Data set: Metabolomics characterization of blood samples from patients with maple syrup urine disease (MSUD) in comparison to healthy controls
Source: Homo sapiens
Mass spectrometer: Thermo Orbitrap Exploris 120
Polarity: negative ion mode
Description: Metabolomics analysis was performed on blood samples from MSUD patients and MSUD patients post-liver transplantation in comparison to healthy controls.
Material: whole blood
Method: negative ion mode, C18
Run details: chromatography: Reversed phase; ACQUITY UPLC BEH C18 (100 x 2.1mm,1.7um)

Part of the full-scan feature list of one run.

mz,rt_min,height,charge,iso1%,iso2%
645.1362,6.08,3.3e5,-,-,-
116.9275,6.09,2.6e6,-,-,-
128.0343,6.09,1.5e6,-,-,-
573.1805,6.09,7.7e5,-,-,-
371.1892,6.09,5.8e5,-,-,-
143.8643,6.09,5.5e5,-,-,-
315.2537,6.09,5.4e5,-,-,-
505.2419,6.09,4.1e5,-,-,-
545.1932,6.09,4.1e5,-,-,-
253.2172,6.09,3.9e5,-,-,-
213.1492,6.09,3.4e5,-,-,-
350.2464,6.09,3.2e5,-,-,-
253.8351,6.10,3.1e5,-,-,-
168.8314,6.10,3.0e5,-,-,-
214.8794,6.10,3.3e5,-,-,-
327.1267,6.10,3.0e5,-,-,-
303.0967,6.10,2.9e5,-,-,-
268.8009,6.11,1.9e6,-,-,-
266.8038,6.11,1.2e6,-,-,-
197.8181,6.11,7.5e5,-,-,-
201.9251,6.11,4.2e5,-,-,-
206.8394,6.11,4.0e5,-,-,-
224.8187,6.11,3.6e5,-,-,-
208.8364,6.11,3.3e5,-,-,-
458.6501,6.11,3.0e5,-,-,-
788.4997,6.12,4.7e5,-,-,-
311.2225,6.12,4.1e5,-,-,-
222.8295,6.12,4.1e5,-,-,-
460.6472,6.12,3.6e5,-,-,-
516.2713,6.12,3.3e5,-,-,-
832.5996,6.12,2.8e5,-,-,-
80.9157,6.14,2.9e6,-,-,-
255.2328,6.14,2.7e6,1,13,-
325.1477,6.14,1.7e6,1,15,-
197.7548,6.14,1.5e6,-,-,-
197.7961,6.14,7.5e5,-,-,-
473.2989,6.14,4.9e5,-,-,-
344.7302,6.14,4.6e5,-,-,-
437.3221,6.14,4.5e5,-,-,-
434.3034,6.14,3.7e5,-,-,-
170.8473,6.14,3.6e5,-,-,-
496.2968,6.14,3.2e5,-,-,-
200.8049,6.14,1.9e6,-,-,-
386.1637,6.14,1.3e6,1,21,-
277.1444,6.14,1.2e6,-,-,-
380.2202,6.14,9.0e5,-,-,-
313.2382,6.14,8.3e5,-,-,-
332.2359,6.14,4.5e5,-,-,-
823.5653,6.14,4.3e5,-,-,-
847.5806,6.14,4.2e5,-,-,-
358.7071,6.14,3.6e5,-,-,-
766.5143,6.14,3.6e5,-,-,-
460.3193,6.14,3.5e5,-,-,-
821.5658,6.15,1.7e6,-,-,-
281.2484,6.15,1.4e6,1,18,-
830.5909,6.15,1.3e6,-,-,-
233.1542,6.15,6.0e5,-,-,-
806.5819,6.15,4.0e5,-,-,-
375.1840,6.15,3.8e5,-,-,-
400.6915,6.15,3.2e5,-,-,-
717.5266,6.15,3.1e5,-,-,-
288.7690,6.15,2.9e5,-,-,-
498.2619,6.16,2.7e6,1,36,-
272.7949,6.16,4.2e5,-,-,-
402.6885,6.16,3.4e5,-,-,-
94.9408,6.16,3.2e5,-,-,-
135.8938,6.17,2.6e6,-,-,-
176.8359,6.17,1.8e6,-,-,-
175.8390,6.17,7.7e5,-,-,-
199.7546,6.17,7.0e5,-,-,-
212.8389,6.17,6.5e5,-,-,-
228.8130,6.17,3.7e5,-,-,-
324.7623,6.17,3.5e5,-,-,-
820.5624,6.17,2.1e6,-,-,-
822.5639,6.17,1.1e6,-,-,-
295.2277,6.17,1.0e6,-,-,-
215.1649,6.17,9.8e5,-,-,-
199.8556,6.17,7.2e5,-,-,-
173.8419,6.17,7.1e5,-,-,-
343.2274,6.17,7.0e5,1,33,-
797.5476,6.17,6.4e5,-,-,-
762.4843,6.17,2.9e5,-,-,-
854.5032,6.17,2.9e5,-,-,-
408.2210,6.17,2.8e5,-,-,-
100.9325,6.18,3.8e6,-,-,-
716.5227,6.18,6.0e5,-,-,-
770.5694,6.18,5.2e5,1,55,-
742.5387,6.18,5.2e5,1,60,-
92.9434,6.18,4.1e5,-,-,-
309.1528,6.18,3.9e5,-,-,-
355.1113,6.18,3.6e5,-,-,-
616.9804,6.18,3.1e5,-,-,-
107.9928,6.18,3.0e5,-,-,-
400.1793,6.19,1.4e6,1,30,-
398.2653,6.19,1.3e6,-,-,-
461.2776,6.19,1.3e6,1,28,-
221.1543,6.19,1.1e6,-,-,-
319.2276,6.19,6.7e5,-,-,-
568.2667,6.19,6.0e5,-,-,-
345.2431,6.19,5.2e5,-,-,-
327.2327,6.19,4.1e5,-,-,-
313.1477,6.19,3.8e5,-,-,-
126.8801,6.19,2.8e5,-,-,-
582.2361,6.20,5.9e5,-,-,-
424.2466,6.20,3.8e5,-,-,-
118.0499,6.20,3.0e5,-,-,-
879.5233,6.20,2.9e5,-,-,-
796.5455,6.21,1.7e6,-,-,-
309.1740,6.21,1.1e6,-,-,-
529.2888,6.21,1.1e6,-,-,-
303.2327,6.21,7.4e5,-,-,-
666.0591,6.21,6.6e5,1,64,-
215.8680,6.21,6.1e5,-,-,-
173.9254,6.21,5.1e5,-,-,-
508.2201,6.21,4.9e5,-,-,-
512.2978,6.21,4.1e5,-,-,-
174.8864,6.21,4.0e5,-,-,-
94.9074,6.21,3.2e5,-,-,-
208.8365,6.21,3.1e5,-,-,-
321.2432,6.21,2.9e5,-,-,-
817.5171,6.21,2.9e5,-,-,-
619.2880,6.21,1.6e6,1,35,-
578.3013,6.21,7.4e5,1,39,-
569.2721,6.21,7.1e5,1,53,-
494.2523,6.21,6.0e5,-,-,-
199.8090,6.21,5.6e5,-,-,-
852.5048,6.21,4.7e5,1,58,-
286.1844,6.21,4.4e5,-,-,-
321.8138,6.21,4.4e5,-,-,-
146.9680,6.21,4.2e5,-,-,-
224.8264,6.21,3.6e5,-,-,-
91.0050,6.21,3.3e5,-,-,-
463.2932,6.21,3.2e5,-,-,-
250.1445,6.21,2.9e5,-,-,-
229.1804,6.21,2.9e5,-,-,-
526.2931,6.22,3.2e6,1,35,102
538.3141,6.22,2.1e6,1,29,-
555.2718,6.22,1.8e6,1,34,-
530.2816,6.22,1.3e6,-,-,-
805.5783,6.22,1.2e6,-,-,-
558.2362,6.22,1.1e6,1,33,31
139.0061,6.22,8.6e5,-,-,-
197.8180,6.22,7.9e5,-,-,-
353.1995,6.22,6.7e5,-,-,-
161.8490,6.22,5.5e5,-,-,-
217.8651,6.22,5.3e5,-,-,-
163.8461,6.22,5.2e5,-,-,-
588.3299,6.22,5.0e5,-,-,-
528.3068,6.22,4.6e5,-,-,-
825.5476,6.22,4.2e5,-,-,-
585.2550,6.22,3.3e5,-,-,-
333.2199,6.22,3.2e5,-,-,-
229.9201,6.22,3.1e5,-,-,-
213.8889,6.22,3.1e5,-,-,-
383.9201,6.22,2.9e5,-,-,-
795.5502,6.23,1.9e6,-,-,-
177.8441,6.23,1.1e6,-,-,-
555.3038,6.23,9.7e5,-,-,-
396.1458,6.23,6.7e5,-,-,-
421.2261,6.23,5.1e5,-,-,-
211.8304,6.23,4.7e5,-,-,-
118.9259,6.23,4.6e5,-,-,-
816.5152,6.23,4.1e5,-,-,-
556.2984,6.23,3.9e5,-,-,-
298.2466,6.23,3.8e5,-,-,-
353.7782,6.23,3.1e5,-,-,-
124.8902,6.23,3.1e5,-,-,-
327.1634,6.24,3.0e6,1,22,-
476.2774,6.24,2.1e6,1,25,-
369.1268,6.24,2.0e6,1,20,44
744.5541,6.24,1.2e6,-,-,-
323.1685,6.24,7.5e5,-,-,-
179.8916,6.24,4.0e5,-,-,-
164.8967,6.24,3.8e5,-,-,-
360.2210,6.24,3.7e5,-,-,-
387.1843,6.24,3.4e5,-,-,-
221.8884,6.25,1.8e6,-,-,-
408.2515,6.25,1.0e6,-,-,-
564.3294,6.25,9.6e5,1,25,-
481.2563,6.25,9.5e5,1,24,-
203.8438,6.25,8.0e5,-,-,-
243.9528,6.25,6.9e5,-,-,-
223.8855,6.25,5.1e5,-,-,-
297.8166,6.25,4.9e5,-,-,-
283.1914,6.25,3.7e5,-,-,-
279.2328,6.25,3.4e5,-,-,-
201.9056,6.25,3.2e5,-,-,-
554.3014,6.25,1.3e6,-,-,-
504.3090,6.25,8.7e5,-,-,-
357.1738,6.25,6.1e5,-,-,-
284.2229,6.25,4.9e5,-,-,-
237.8609,6.25,4.8e5,-,-,-
410.2365,6.25,4.2e5,-,-,-
319.8169,6.25,3.9e5,-,-,-
313.7910,6.25,3.4e5,-,-,-
595.2876,6.25,3.1e5,-,-,-
533.2872,6.25,2.9e5,-,-,-
804.5752,6.26,2.3e6,-,-,-
502.2938,6.26,1.3e6,1,31,-
197.7969,6.26,1.1e6,-,-,-
